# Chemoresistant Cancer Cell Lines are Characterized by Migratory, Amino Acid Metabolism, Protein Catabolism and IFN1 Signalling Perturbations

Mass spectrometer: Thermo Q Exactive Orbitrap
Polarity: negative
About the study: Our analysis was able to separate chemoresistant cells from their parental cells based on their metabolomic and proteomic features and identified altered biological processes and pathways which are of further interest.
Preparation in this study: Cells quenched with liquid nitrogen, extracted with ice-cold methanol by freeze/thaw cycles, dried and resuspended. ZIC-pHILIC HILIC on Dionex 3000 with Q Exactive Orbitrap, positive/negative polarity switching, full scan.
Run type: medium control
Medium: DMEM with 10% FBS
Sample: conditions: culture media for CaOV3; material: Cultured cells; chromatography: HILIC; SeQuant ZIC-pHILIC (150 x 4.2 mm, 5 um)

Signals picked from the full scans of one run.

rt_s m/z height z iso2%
1004 89.0242 1.8e7 - -
1004 236.7585 1.4e7 - -
1004 238.7561 2.6e6 - -
1012 94.9804 3.1e6 - -
1016 335.1567 3.2e6 1 -
1017 96.9694 5.7e6 - -
1033 96.9694 4.6e6 - -
1033 94.9804 2.5e6 - -
1034 277.0325 3.1e6 1 -
1034 451.3280 2.0e6 - -
1036 359.1188 5.6e6 1 3
1037 179.0558 4.5e7 1 1
1052 116.8992 1.2e7 - -
1052 330.6619 5.0e6 - -
1052 334.6570 3.5e6 - -
1052 385.6950 2.6e6 - -
1053 296.7624 1.1e7 - -
1053 292.7667 1.1e7 - -
1053 332.6594 5.3e6 - -
1053 328.6642 2.0e6 - -
1056 118.8967 2.8e6 - -
1057 94.9804 3.0e6 - -
1072 94.9804 3.0e6 - -
1073 225.1605 2.8e6 - -
1074 212.7999 4.2e6 - -
1086 114.9015 1.5e7 - -
1086 298.7603 3.1e6 - -
1086 383.6970 2.9e6 - -
1091 94.9804 2.7e6 - -
1104 214.7976 6.4e6 - -
1108 216.7951 3.6e6 - -
1117 199.9689 2.3e6 - -
1119 205.8319 3.4e7 - -
1119 203.8340 2.7e7 - -
1119 89.0242 1.2e7 - -
1120 288.9178 7.8e6 1 73
1121 191.0193 1.8e8 1 2
1121 111.0084 2.8e6 1 -
1124 288.9866 9.4e6 1 4
1124 173.0088 5.9e6 1 -
